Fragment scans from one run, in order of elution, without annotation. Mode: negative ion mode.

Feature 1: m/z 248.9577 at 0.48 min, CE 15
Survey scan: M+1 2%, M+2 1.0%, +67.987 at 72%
134.027 -- 511
136.360 -- 325
185.883 -- 999

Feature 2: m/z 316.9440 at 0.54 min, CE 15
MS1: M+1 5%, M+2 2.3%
112.986 -- 999
114.933 -- 200
116.929 -- 240
136.918 -- 320
180.064 -- 293
180.919 -- 480
183.926 -- 240
191.863 -- 226
208.862 -- 466
210.878 -- 337
210.883 -- 515
219.863 -- 493
229.987 -- 200
243.858 -- 200
272.881 -- 240

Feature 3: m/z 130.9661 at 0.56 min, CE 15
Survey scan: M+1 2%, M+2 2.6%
73.959 -- 999

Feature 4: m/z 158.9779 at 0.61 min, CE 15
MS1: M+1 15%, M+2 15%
70.999 -- 811
72.996 -- 263
114.987 -- 999
115.985 -- 241
132.979 -- 165
134.048 -- 176

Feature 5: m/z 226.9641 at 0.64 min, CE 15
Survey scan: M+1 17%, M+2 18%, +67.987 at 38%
70.937 -- 58
70.999 -- 254
85.044 -- 102
111.004 -- 74
114.988 -- 370
115.991 -- 77
116.986 -- 124
130.984 -- 66
135.913 -- 463
136.094 -- 114
136.922 -- 999
137.910 -- 86
138.919 -- 80
152.916 -- 950
158.980 -- 204
160.849 -- 130
163.065 -- 88
173.968 -- 60
177.210 -- 72
180.911 -- 579
181.159 -- 61
211.008 -- 60

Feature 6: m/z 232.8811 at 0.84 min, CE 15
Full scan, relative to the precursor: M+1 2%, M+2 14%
79.957 -- 629
80.966 -- 123
96.960 -- 999
98.956 -- 89
109.039 -- 139
124.006 -- 460
124.010 -- 91
134.044 -- 134
136.940 -- 129
139.035 -- 119
141.064 -- 69
145.008 -- 164
152.915 -- 307
161.894 -- 84
173.045 -- 94
207.828 -- 139

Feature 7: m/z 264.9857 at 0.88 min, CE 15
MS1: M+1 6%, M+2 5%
79.958 -- 32
96.960 -- 999
98.957 -- 69
106.982 -- 26
167.021 -- 85

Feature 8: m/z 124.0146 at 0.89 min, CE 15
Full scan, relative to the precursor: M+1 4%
79.819 -- 999

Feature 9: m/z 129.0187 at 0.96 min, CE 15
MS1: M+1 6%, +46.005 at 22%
128.035 -- 999

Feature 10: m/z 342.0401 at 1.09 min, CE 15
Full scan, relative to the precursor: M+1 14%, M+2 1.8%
96.959 -- 188
99.962 -- 162
103.919 -- 188
109.030 -- 162
111.008 -- 999
116.034 -- 234
128.961 -- 162
150.998 -- 240
151.003 -- 390
151.899 -- 224
165.043 -- 195
166.036 -- 246
167.880 -- 254
172.007 -- 182
192.982 -- 240
194.044 -- 441
207.912 -- 201
210.950 -- 305
238.985 -- 253
253.053 -- 169
299.941 -- 318
324.004 -- 201

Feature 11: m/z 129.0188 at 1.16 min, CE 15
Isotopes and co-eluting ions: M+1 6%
128.231 -- 999

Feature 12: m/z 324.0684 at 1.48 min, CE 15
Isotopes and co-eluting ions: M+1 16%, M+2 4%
85.029 -- 23
92.049 -- 24
95.014 -- 40
99.010 -- 44
113.025 -- 134
120.045 -- 79
125.028 -- 21
128.035 -- 39
129.022 -- 26
134.046 -- 172
135.033 -- 23
142.052 -- 20
147.031 -- 50
148.040 -- 999
149.043 -- 130
180.922 -- 46
181.034 -- 30
190.055 -- 28
281.074 -- 22

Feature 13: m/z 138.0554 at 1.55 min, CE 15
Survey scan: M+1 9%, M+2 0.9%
99.090 -- 310
105.021 -- 465
107.039 -- 947
120.041 -- 428
138.053 -- 999

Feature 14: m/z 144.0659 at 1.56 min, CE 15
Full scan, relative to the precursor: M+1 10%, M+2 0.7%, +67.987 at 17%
117.059 -- 999

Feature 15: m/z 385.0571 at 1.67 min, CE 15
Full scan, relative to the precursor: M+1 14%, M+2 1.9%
83.025 -- 26
138.030 -- 189
181.036 -- 999
182.038 -- 71

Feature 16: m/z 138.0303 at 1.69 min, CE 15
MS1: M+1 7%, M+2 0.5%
64.229 -- 999

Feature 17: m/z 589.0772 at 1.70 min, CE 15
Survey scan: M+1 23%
138.030 -- 51
181.036 -- 999
182.037 -- 56
218.995 -- 30
314.947 -- 21
356.885 -- 25
385.057 -- 243
386.060 -- 67
407.038 -- 53
429.022 -- 20

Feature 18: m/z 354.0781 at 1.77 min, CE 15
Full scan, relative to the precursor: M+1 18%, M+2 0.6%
79.017 -- 88
83.012 -- 57
83.050 -- 78
103.004 -- 107
108.022 -- 93
122.035 -- 151
135.055 -- 55
137.032 -- 60
142.050 -- 70
150.018 -- 60
153.067 -- 76
160.040 -- 75
162.031 -- 60
165.041 -- 999
166.036 -- 57
166.045 -- 88
175.023 -- 80
180.068 -- 55
249.974 -- 55
274.082 -- 185
282.035 -- 60
336.054 -- 57

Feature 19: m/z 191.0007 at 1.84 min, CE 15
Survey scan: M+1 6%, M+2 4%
65.015 -- 177
108.021 -- 480
111.045 -- 266
134.038 -- 228
136.996 -- 999
144.895 -- 202
176.069 -- 228
191.001 -- 252

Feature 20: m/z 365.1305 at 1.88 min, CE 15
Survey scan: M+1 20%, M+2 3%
99.009 -- 29
116.049 -- 71
117.019 -- 64
125.027 -- 33
130.064 -- 37
158.989 -- 28
160.040 -- 999
161.044 -- 60
166.086 -- 33
175.021 -- 28
195.050 -- 39
201.101 -- 48
204.027 -- 86
233.011 -- 42
235.020 -- 28
293.108 -- 29
307.068 -- 37
307.902 -- 31
321.054 -- 100
331.090 -- 34
347.041 -- 30
349.020 -- 28

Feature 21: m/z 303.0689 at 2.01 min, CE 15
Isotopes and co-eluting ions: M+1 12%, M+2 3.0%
106.043 -- 154
130.091 -- 104
135.043 -- 97
143.049 -- 104
143.119 -- 107
147.080 -- 696
148.053 -- 160
149.060 -- 999
157.066 -- 140
159.081 -- 923
177.091 -- 973
178.095 -- 202
179.070 -- 261
189.092 -- 126
193.049 -- 99
207.100 -- 100
223.058 -- 363
223.096 -- 94
225.075 -- 357
225.112 -- 626
226.113 -- 166
267.097 -- 234

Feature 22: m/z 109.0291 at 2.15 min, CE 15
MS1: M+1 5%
107.947 -- 79
108.020 -- 819
109.029 -- 999
109.138 -- 56

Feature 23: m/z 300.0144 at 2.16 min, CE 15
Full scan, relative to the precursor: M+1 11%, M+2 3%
93.034 -- 67
119.050 -- 532
120.054 -- 72
121.028 -- 90
123.044 -- 42
124.007 -- 433
125.058 -- 50
131.046 -- 53
147.043 -- 125
148.076 -- 505
149.022 -- 172
149.080 -- 115
163.038 -- 105
164.046 -- 96
176.071 -- 999
177.072 -- 139
193.013 -- 154
208.035 -- 289
220.059 -- 297
223.059 -- 367
256.026 -- 69
300.012 -- 60

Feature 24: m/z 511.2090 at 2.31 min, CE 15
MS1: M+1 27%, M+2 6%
85.029 -- 151
113.023 -- 188
121.065 -- 194
121.070 -- 88
160.012 -- 108
161.023 -- 270
162.025 -- 85
165.056 -- 112
174.053 -- 123
193.037 -- 94
193.048 -- 77
203.000 -- 191
203.030 -- 118
217.046 -- 320
245.010 -- 960
266.990 -- 168
330.055 -- 144
335.071 -- 221
335.181 -- 839
336.186 -- 164
367.097 -- 96
511.207 -- 999

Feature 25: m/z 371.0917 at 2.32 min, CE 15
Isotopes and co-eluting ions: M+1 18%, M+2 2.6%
71.013 -- 31
85.030 -- 148
87.009 -- 36
95.013 -- 31
99.008 -- 58
108.021 -- 31
113.024 -- 197
119.050 -- 184
121.028 -- 80
129.019 -- 23
134.037 -- 138
135.044 -- 359
136.052 -- 314
137.057 -- 37
149.059 -- 119
151.076 -- 263
175.024 -- 60
195.064 -- 999
196.069 -- 135
353.085 -- 31
371.093 -- 391

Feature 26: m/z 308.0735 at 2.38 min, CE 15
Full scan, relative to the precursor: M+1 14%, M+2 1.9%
86.025 -- 167
91.019 -- 328
124.005 -- 126
126.002 -- 137
127.047 -- 109
128.033 -- 109
145.060 -- 999
149.061 -- 109
159.060 -- 166
160.080 -- 155
163.024 -- 120
163.977 -- 132
164.082 -- 454
183.042 -- 351
183.098 -- 144
207.050 -- 167
221.080 -- 230
229.093 -- 167
231.066 -- 288
263.096 -- 299
264.107 -- 138
290.087 -- 322

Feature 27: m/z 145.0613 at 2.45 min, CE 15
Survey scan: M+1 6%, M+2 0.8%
88.260 -- 999

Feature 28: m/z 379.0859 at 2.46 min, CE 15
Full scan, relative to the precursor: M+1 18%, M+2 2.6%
77.040 -- 34
117.034 -- 21
128.039 -- 24
134.061 -- 451
135.064 -- 30
177.055 -- 20
178.050 -- 999
179.053 -- 81
200.036 -- 29
205.050 -- 62
207.063 -- 31
221.080 -- 21
287.111 -- 26
317.171 -- 38

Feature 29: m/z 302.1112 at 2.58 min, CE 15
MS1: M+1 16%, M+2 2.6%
93.035 -- 602
95.013 -- 373
96.959 -- 999
123.046 -- 826
124.010 -- 638
124.050 -- 638
133.065 -- 841
152.047 -- 409
159.043 -- 927
161.061 -- 385
163.005 -- 409
171.080 -- 493
174.035 -- 433
177.050 -- 633
177.056 -- 859
178.061 -- 686
185.156 -- 541
188.070 -- 662
191.068 -- 445
221.038 -- 590
221.081 -- 819
222.113 -- 915

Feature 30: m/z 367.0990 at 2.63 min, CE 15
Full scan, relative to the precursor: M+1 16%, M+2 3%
79.956 -- 23
85.031 -- 34
93.034 -- 57
121.029 -- 44
123.045 -- 50
134.036 -- 35
145.029 -- 39
146.036 -- 57
149.061 -- 25
159.044 -- 170
161.022 -- 31
161.059 -- 56
173.042 -- 48
176.012 -- 24
187.039 -- 46
193.049 -- 284
203.052 -- 26
288.084 -- 51
288.122 -- 999
289.126 -- 156
290.138 -- 60
321.055 -- 51

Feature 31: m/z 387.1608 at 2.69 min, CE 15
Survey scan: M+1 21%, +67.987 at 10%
101.944 -- 190
113.025 -- 367
133.016 -- 116
134.036 -- 93
137.965 -- 106
151.074 -- 190
151.111 -- 100
152.998 -- 90
167.057 -- 100
168.212 -- 119
178.048 -- 101
193.048 -- 255
195.140 -- 210
206.002 -- 97
209.082 -- 210
213.058 -- 155
213.146 -- 100
327.176 -- 90
342.951 -- 129
345.148 -- 232
345.160 -- 110
387.159 -- 999

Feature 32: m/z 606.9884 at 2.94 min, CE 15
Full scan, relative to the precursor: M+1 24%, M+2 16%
107.050 -- 175
187.006 -- 999
188.009 -- 109
396.998 -- 312
398.001 -- 67
398.993 -- 47

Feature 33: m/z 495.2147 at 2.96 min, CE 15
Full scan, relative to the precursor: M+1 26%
85.030 -- 36
113.023 -- 63
175.023 -- 25
319.187 -- 999
320.191 -- 201
321.195 -- 29
495.214 -- 131

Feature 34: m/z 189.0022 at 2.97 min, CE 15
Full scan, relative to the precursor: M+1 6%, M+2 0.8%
81.953 -- 72
89.913 -- 25
93.034 -- 24
107.050 -- 860
108.053 -- 999
108.083 -- 27
109.053 -- 31
109.058 -- 90
109.108 -- 24
115.888 -- 21
121.031 -- 89
123.043 -- 21
134.032 -- 21
149.023 -- 36
174.029 -- 30
182.052 -- 52
189.003 -- 185

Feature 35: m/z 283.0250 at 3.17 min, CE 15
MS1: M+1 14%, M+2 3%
145.028 -- 46
146.037 -- 21
149.907 -- 34
159.044 -- 80
160.052 -- 555
161.058 -- 137
186.063 -- 20
188.047 -- 519
189.051 -- 78
203.070 -- 999
204.072 -- 183
220.936 -- 21
283.024 -- 22

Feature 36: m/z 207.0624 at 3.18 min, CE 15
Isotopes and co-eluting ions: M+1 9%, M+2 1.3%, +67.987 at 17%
109.026 -- 999
124.053 -- 378
134.028 -- 780
135.043 -- 432
148.047 -- 405
163.077 -- 567
164.071 -- 405
165.054 -- 756
194.045 -- 432
203.000 -- 513
207.060 -- 756

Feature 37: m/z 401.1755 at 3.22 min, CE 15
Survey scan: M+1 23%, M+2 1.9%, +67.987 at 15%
71.012 -- 342
120.044 -- 657
127.050 -- 447
149.063 -- 999
151.113 -- 355
153.089 -- 579
203.112 -- 460
207.861 -- 631
227.069 -- 381
229.083 -- 460
229.173 -- 355
242.040 -- 381
247.090 -- 513
253.955 -- 381
261.066 -- 460
280.818 -- 355
292.024 -- 486
312.054 -- 434
333.127 -- 710
334.132 -- 355
335.184 -- 565
337.160 -- 434

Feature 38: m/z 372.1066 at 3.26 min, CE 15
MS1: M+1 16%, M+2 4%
80.966 -- 34
85.026 -- 32
99.009 -- 34
108.020 -- 38
135.044 -- 132
140.035 -- 27
149.062 -- 36
155.106 -- 107
191.070 -- 101
199.099 -- 88
214.067 -- 32
235.092 -- 37
239.029 -- 30
274.139 -- 46
291.150 -- 34
292.151 -- 999
292.763 -- 38
293.154 -- 66
293.160 -- 76
294.156 -- 48
314.112 -- 46
372.107 -- 489

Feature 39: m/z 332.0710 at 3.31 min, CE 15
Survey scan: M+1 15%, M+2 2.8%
107.013 -- 140
133.068 -- 333
146.960 -- 128
152.895 -- 128
164.192 -- 112
176.049 -- 203
189.042 -- 169
190.086 -- 120
191.070 -- 225
203.108 -- 156
207.855 -- 136
210.053 -- 136
213.102 -- 116
220.097 -- 999
243.877 -- 209
254.078 -- 160
256.151 -- 116
259.059 -- 249
261.069 -- 124
264.085 -- 916
264.094 -- 127
290.044 -- 189

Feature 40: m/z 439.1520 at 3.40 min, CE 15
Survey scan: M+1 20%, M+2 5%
85.028 -- 139
86.034 -- 71
95.015 -- 81
96.959 -- 104
111.129 -- 65
113.021 -- 149
116.050 -- 78
122.031 -- 72
148.078 -- 75
153.090 -- 999
154.096 -- 177
189.050 -- 68
204.115 -- 145
205.118 -- 103
219.101 -- 106
219.134 -- 413
254.956 -- 104
263.122 -- 67
265.143 -- 152
355.855 -- 101
423.091 -- 66
439.152 -- 84

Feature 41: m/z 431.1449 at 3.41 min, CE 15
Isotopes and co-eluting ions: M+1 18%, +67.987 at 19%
85.028 -- 46
95.012 -- 22
97.065 -- 22
113.024 -- 44
135.083 -- 24
156.046 -- 26
187.131 -- 21
199.102 -- 35
204.060 -- 29
204.064 -- 54
205.065 -- 26
215.066 -- 26
221.086 -- 34
248.041 -- 31
299.209 -- 26
363.160 -- 999
364.164 -- 215
365.164 -- 22
417.937 -- 24
431.148 -- 57

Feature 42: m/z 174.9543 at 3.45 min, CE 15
95.861 -- 461
118.963 -- 897
122.038 -- 999
132.043 -- 508
146.959 -- 871
156.903 -- 538
161.049 -- 487

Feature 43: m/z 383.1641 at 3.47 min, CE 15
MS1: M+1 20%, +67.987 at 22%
85.029 -- 510
97.065 -- 503
144.051 -- 292
154.994 -- 182
155.107 -- 190
161.060 -- 999
165.092 -- 175
166.080 -- 255
172.989 -- 299
211.131 -- 284
211.986 -- 226
212.072 -- 292
250.011 -- 190
251.086 -- 394
253.052 -- 365
261.044 -- 241
265.102 -- 182
270.861 -- 182
293.091 -- 241
296.101 -- 262
304.115 -- 882
323.104 -- 219

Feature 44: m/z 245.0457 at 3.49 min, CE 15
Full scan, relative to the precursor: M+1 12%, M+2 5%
121.028 -- 76
122.037 -- 136
135.081 -- 46
147.082 -- 30
165.091 -- 999
166.094 -- 155
180.075 -- 23
245.047 -- 41

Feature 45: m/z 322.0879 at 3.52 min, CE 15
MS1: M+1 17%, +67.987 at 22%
85.029 -- 215
95.017 -- 130
98.954 -- 190
99.007 -- 225
106.043 -- 335
107.035 -- 115
113.025 -- 119
131.038 -- 632
132.041 -- 115
146.060 -- 817
147.063 -- 115
157.016 -- 180
185.114 -- 205
188.078 -- 130
202.061 -- 200
213.089 -- 999
214.093 -- 195
229.048 -- 205
244.840 -- 135
246.083 -- 266
253.140 -- 135
267.814 -- 200

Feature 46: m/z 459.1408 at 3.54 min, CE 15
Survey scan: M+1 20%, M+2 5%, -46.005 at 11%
71.012 -- 498
131.898 -- 466
141.094 -- 533
148.895 -- 649
154.945 -- 500
174.951 -- 932
188.015 -- 949
200.070 -- 516
216.042 -- 583
222.992 -- 549
228.075 -- 466
230.131 -- 666
255.065 -- 633
262.111 -- 450
283.119 -- 982
285.170 -- 733
300.804 -- 483
344.894 -- 999
371.124 -- 566
399.199 -- 483
414.949 -- 466
416.083 -- 483

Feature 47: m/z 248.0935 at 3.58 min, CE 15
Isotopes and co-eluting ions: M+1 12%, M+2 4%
79.955 -- 64
81.954 -- 21
102.041 -- 22
108.045 -- 62
121.027 -- 27
124.007 -- 67
134.037 -- 23
135.041 -- 21
136.928 -- 22
152.034 -- 33
161.024 -- 46
164.072 -- 50
167.070 -- 28
173.058 -- 26
181.049 -- 35
182.118 -- 26
182.122 -- 47
207.100 -- 32
221.057 -- 26
221.080 -- 28
222.117 -- 33
248.093 -- 999

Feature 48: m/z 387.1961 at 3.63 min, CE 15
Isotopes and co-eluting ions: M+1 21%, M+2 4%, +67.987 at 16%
113.023 -- 121
115.039 -- 62
131.076 -- 75
167.105 -- 62
186.938 -- 53
208.105 -- 64
212.134 -- 70
217.072 -- 72
228.894 -- 51
246.978 -- 83
249.186 -- 88
257.818 -- 53
264.001 -- 67
269.037 -- 51
271.990 -- 56
304.335 -- 121
310.376 -- 104
328.184 -- 93
332.069 -- 101
335.952 -- 64
371.412 -- 56
387.197 -- 999

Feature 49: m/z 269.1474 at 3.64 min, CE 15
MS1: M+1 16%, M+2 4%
127.050 -- 679
128.045 -- 138
133.027 -- 157
134.036 -- 126
140.104 -- 284
140.109 -- 394
145.062 -- 591
146.061 -- 157
149.061 -- 220
174.054 -- 163
183.853 -- 232
189.053 -- 214
192.071 -- 132
196.061 -- 132
196.076 -- 402
203.127 -- 170
207.002 -- 119
207.148 -- 999
208.130 -- 214
225.043 -- 176
225.155 -- 138
269.150 -- 628

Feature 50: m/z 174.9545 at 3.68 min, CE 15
66.804 -- 353
77.039 -- 323
123.046 -- 615
130.966 -- 999

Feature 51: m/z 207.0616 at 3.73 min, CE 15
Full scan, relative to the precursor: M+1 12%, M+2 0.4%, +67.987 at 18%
129.019 -- 620
161.054 -- 999

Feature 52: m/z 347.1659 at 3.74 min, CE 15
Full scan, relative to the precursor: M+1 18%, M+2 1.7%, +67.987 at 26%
99.009 -- 269
108.989 -- 344
113.023 -- 374
117.012 -- 559
117.018 -- 290
139.079 -- 365
142.099 -- 376
156.112 -- 344
159.044 -- 290
161.024 -- 290
165.057 -- 376
170.065 -- 269
178.025 -- 269
232.067 -- 462
254.090 -- 333
261.019 -- 333
265.056 -- 537
266.132 -- 269
281.034 -- 473
286.080 -- 344
290.032 -- 279
347.166 -- 999

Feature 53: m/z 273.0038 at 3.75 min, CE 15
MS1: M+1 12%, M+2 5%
121.030 -- 44
133.030 -- 80
134.035 -- 104
140.007 -- 110
147.043 -- 91
149.062 -- 77
155.084 -- 49
161.018 -- 93
162.029 -- 80
191.037 -- 63
192.069 -- 49
193.049 -- 999
193.086 -- 181
193.090 -- 56
203.035 -- 49
204.072 -- 66
205.049 -- 58
207.070 -- 44
208.059 -- 55
208.096 -- 74
229.136 -- 96
231.102 -- 102

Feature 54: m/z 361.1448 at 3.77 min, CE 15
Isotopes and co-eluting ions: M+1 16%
85.028 -- 251
95.010 -- 339
107.933 -- 341
113.023 -- 263
119.053 -- 232
157.839 -- 380
162.902 -- 206
166.120 -- 226
167.053 -- 464
185.119 -- 451
202.999 -- 206
231.079 -- 200
244.100 -- 277
244.871 -- 277
282.086 -- 271
300.057 -- 297
319.186 -- 355
335.099 -- 200
339.854 -- 271
344.138 -- 206
346.183 -- 380
361.143 -- 999

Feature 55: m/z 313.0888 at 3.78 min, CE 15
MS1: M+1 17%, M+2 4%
64.055 -- 291
84.054 -- 190
102.971 -- 379
116.049 -- 310
121.032 -- 276
122.036 -- 310
123.080 -- 388
137.061 -- 999
158.060 -- 250
168.021 -- 224
173.064 -- 190
179.035 -- 353
211.026 -- 215
211.058 -- 321
211.065 -- 330
211.142 -- 198
224.078 -- 190
227.069 -- 336
248.062 -- 370
267.159 -- 190
287.196 -- 198
298.360 -- 250

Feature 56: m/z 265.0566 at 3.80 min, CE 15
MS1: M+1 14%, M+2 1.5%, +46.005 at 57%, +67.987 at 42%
102.060 -- 315
114.147 -- 162
137.098 -- 216
141.005 -- 135
142.054 -- 135
153.093 -- 999
173.999 -- 144
176.020 -- 180
179.018 -- 180
184.049 -- 162
192.011 -- 450
207.149 -- 162
219.031 -- 144
219.062 -- 153
222.832 -- 180
231.099 -- 171
239.954 -- 126

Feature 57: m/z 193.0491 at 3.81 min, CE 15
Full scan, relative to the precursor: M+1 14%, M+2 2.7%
136.053 -- 999
182.309 -- 723

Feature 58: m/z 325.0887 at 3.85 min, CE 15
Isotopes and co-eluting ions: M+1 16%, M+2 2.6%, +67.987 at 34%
69.935 -- 76
74.978 -- 86
81.937 -- 81
86.953 -- 86
99.007 -- 80
113.043 -- 89
134.036 -- 999
135.040 -- 222
149.060 -- 484
150.065 -- 89
159.917 -- 78
169.050 -- 120
177.096 -- 139
181.071 -- 94
184.016 -- 131
214.067 -- 105
229.964 -- 139
232.750 -- 105
269.171 -- 81
288.090 -- 120
310.973 -- 84
313.245 -- 139

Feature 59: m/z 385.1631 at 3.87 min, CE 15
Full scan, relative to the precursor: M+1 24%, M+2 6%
85.030 -- 8
96.960 -- 262
97.123 -- 6
98.953 -- 8
111.010 -- 6
113.025 -- 6
141.015 -- 7
172.885 -- 8
193.049 -- 6
209.043 -- 13
209.116 -- 8
243.882 -- 7
259.178 -- 18
318.194 -- 6
342.123 -- 6
385.163 -- 999

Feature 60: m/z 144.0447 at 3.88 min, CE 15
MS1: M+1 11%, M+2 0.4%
117.070 -- 999
144.045 -- 719

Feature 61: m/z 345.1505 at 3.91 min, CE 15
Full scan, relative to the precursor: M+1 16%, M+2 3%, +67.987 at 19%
75.008 -- 118
79.954 -- 70
85.031 -- 152
110.945 -- 87
130.024 -- 93
158.925 -- 73
178.063 -- 95
187.036 -- 115
193.036 -- 93
198.037 -- 90
199.984 -- 152
205.076 -- 79
206.046 -- 101
260.000 -- 98
261.030 -- 79
268.059 -- 98
286.140 -- 90
301.098 -- 135
336.774 -- 84
338.802 -- 160
341.740 -- 98
345.148 -- 999

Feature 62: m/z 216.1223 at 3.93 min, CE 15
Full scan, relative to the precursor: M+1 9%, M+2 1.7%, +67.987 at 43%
147.043 -- 999
154.947 -- 333
157.837 -- 479
199.072 -- 414

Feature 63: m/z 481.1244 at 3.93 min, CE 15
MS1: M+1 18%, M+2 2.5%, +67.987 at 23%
113.026 -- 347
147.040 -- 241
159.082 -- 241
175.021 -- 234
189.126 -- 227
193.084 -- 269
200.977 -- 269
208.092 -- 298
218.106 -- 234
250.185 -- 312
259.093 -- 475
261.108 -- 503
278.996 -- 276
295.929 -- 220
303.069 -- 248
305.099 -- 999
307.148 -- 777
325.150 -- 234
339.109 -- 227
345.150 -- 415
413.137 -- 340
481.124 -- 305

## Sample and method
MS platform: Waters SYNAPT G2-S
